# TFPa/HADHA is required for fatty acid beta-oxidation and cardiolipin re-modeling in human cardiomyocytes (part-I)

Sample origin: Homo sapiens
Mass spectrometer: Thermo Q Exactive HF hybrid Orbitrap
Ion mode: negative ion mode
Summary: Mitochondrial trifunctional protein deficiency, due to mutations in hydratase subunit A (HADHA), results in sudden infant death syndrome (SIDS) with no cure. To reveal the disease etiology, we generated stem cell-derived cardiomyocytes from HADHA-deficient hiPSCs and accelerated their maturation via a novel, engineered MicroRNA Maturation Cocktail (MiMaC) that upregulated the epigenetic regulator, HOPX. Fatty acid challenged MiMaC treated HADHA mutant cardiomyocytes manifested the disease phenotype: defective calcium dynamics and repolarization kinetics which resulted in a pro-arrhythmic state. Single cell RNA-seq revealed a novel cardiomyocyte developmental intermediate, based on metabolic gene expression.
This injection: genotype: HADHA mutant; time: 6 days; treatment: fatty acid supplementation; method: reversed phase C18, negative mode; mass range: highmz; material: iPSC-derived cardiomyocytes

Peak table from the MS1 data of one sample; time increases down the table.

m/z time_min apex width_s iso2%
1560.1777 6.05 2.1e5 4 -
1660.2467 6.07 3.0e5 4 59
1638.1533 6.07 2.1e5 3 -
1488.1013 6.09 7.0e5 3 -
1510.0774 6.10 1.7e5 2 -
1438.0866 6.11 5.3e5 2 39
1460.0676 6.11 2.0e5 2 40
1284.0828 6.13 2.7e5 3 37
1494.0871 6.13 2.3e5 2 -
1472.1068 6.13 6.6e5 3 47
1464.1018 6.13 5.5e5 3 45
1540.1659 6.13 2.2e5 7 104
1486.0830 6.13 2.1e5 2 -
1528.1127 6.15 3.2e5 6 63
1566.1851 6.15 2.7e5 4 63
1521.1055 6.15 6.8e5 6 45
1509.1351 6.15 2.5e5 4 -
1498.1225 6.17 5.3e6 4 45
1318.1029 6.17 2.3e6 3 40
1506.1261 6.17 1.7e6 5 46
1520.1017 6.17 7.1e5 6 -
1512.0978 6.17 5.1e5 6 66
1490.1175 6.18 4.3e6 4 46
1310.0982 6.18 2.7e6 3 39
1336.1072 6.18 1.8e5 3 42
1344.1183 6.19 2.3e5 3 51
1335.8515 6.20 2.5e6 4 35
1395.8728 6.20 1.3e6 4 36
1516.1305 6.20 7.2e5 4 47
1524.1363 6.21 1.5e6 4 49
1532.1441 6.21 6.4e5 4 47
1381.8567 6.22 4.4e5 4 37
1398.8494 6.22 2.5e5 2 34
1309.8365 6.23 1.5e6 3 32
1369.8575 6.23 7.3e5 4 -
1371.8267 6.23 7.2e5 3 82
1345.8129 6.23 5.1e5 3 59
1546.1184 6.23 3.8e5 3 64
1558.1608 6.23 3.6e5 3 49
1550.1502 6.23 2.9e5 3 39
1355.8415 6.23 2.5e5 3 42
1554.1243 6.23 1.7e5 3 -
1550.1575 6.32 3.2e5 4 -
1580.1388 6.32 2.9e5 3 67
1557.1358 6.32 1.6e5 5 -
1558.1570 6.33 7.9e5 3 56
1552.1687 6.33 1.5e5 4 -
1532.1434 6.33 1.9e6 3 54
1506.1285 6.33 1.3e6 4 53
1554.1229 6.33 6.6e5 4 58
1524.1420 6.33 3.4e5 4 -
1530.1156 6.33 2.5e5 4 -
1528.1068 6.36 4.5e5 4 -
1526.1890 6.36 2.3e5 3 31
1317.1198 6.36 7.5e5 2 42
1500.1767 6.36 3.5e5 3 48
1343.1351 6.36 2.7e5 2 44
1592.2020 6.36 2.5e5 2 56
1886.3385 6.36 1.6e5 2 77
1268.1079 6.41 2.0e5 3 14
1267.1046 6.41 2.3e5 3 -
1293.1199 6.42 1.8e5 3 36
1406.0974 6.42 1.7e5 3 45
1500.1384 6.42 1.5e5 5 -
1432.1129 6.45 5.2e5 3 43
1454.0944 6.45 3.3e5 3 50
1510.1570 6.45 1.5e5 5 43
1480.1094 6.47 8.1e5 4 51
1461.1377 6.47 2.7e5 4 -
1458.1284 6.49 1.7e6 4 44
1484.1412 6.49 3.6e5 4 41
1508.1384 6.49 1.8e5 5 -
1551.1458 6.49 1.6e5 3 -
1548.1350 6.50 7.3e5 3 50
1526.1539 6.50 1.8e6 3 49
1594.1782 6.51 6.8e5 3 56
1616.1609 6.51 2.7e5 2 54
1552.1659 6.51 2.5e5 3 45
1556.2464 6.51 2.3e5 4 52
1623.2396 6.52 1.6e5 2 -
1609.2632 6.53 1.6e6 3 56
1541.2372 6.53 1.3e6 3 51
1691.2647 6.53 1.8e5 3 64
1517.2370 6.54 2.2e5 4 38
1753.3583 6.55 2.8e5 4 -
1583.2491 6.55 1.8e5 3 48
1684.3681 6.56 2.0e6 3 63
1670.3523 6.56 1.0e6 4 62
1766.3707 6.56 2.1e5 4 67
1658.3533 6.57 1.3e6 4 63
1567.2523 6.57 4.1e5 6 57
1752.3551 6.57 2.6e5 4 -
1754.3608 6.57 1.6e5 4 22
1644.3381 6.59 6.6e5 4 57
1632.3381 6.59 3.1e5 4 84
1662.3304 6.59 2.8e5 5 -
1726.3406 6.59 2.1e5 4 64
1618.3232 6.59 1.9e5 3 51
1740.3540 6.59 1.7e5 4 64
1576.1666 6.79 1.7e5 3 59
